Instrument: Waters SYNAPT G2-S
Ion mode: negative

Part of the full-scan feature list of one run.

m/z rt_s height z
357.048 296 7.7e5 -
428.084 298 3.8e6 -
348.127 298 1.2e6 -
293.014 298 9.1e5 -
261.041 300 1.5e7 1
292.085 300 6.4e5 -
549.158 302 4.8e7 1
647.124 302 2.7e6 1
493.131 302 1.6e6 -
762.161 302 1.5e6 -
784.149 302 1.2e6 -
278.999 302 1.1e6 -
165.055 302 9.5e5 -
571.139 302 7.6e5 -
816.079 302 6.5e5 -
245.011 304 3.7e7 1
480.001 304 8.4e5 -
350.123 304 6.1e5 -
393.119 307 8.1e5 -
303.054 307 6.3e5 -
269.112 309 1.2e6 -
345.111 311 4.3e6 1
443.164 313 2.5e7 1
192.066 313 1.7e7 1
261.007 313 6.5e6 1
331.095 313 6.4e6 1
375.128 313 4.8e6 1
541.130 313 3.6e6 1
222.079 313 3.2e6 -
455.070 313 2.2e6 1
294.100 313 1.6e6 -
656.171 313 1.4e6 -
523.121 313 1.2e6 -
253.017 313 1.1e6 -
305.069 313 1.0e6 -
302.068 313 6.9e5 -
319.138 315 1.2e7 -
535.178 315 7.3e6 1
281.112 315 3.7e6 -
355.048 315 1.8e6 -
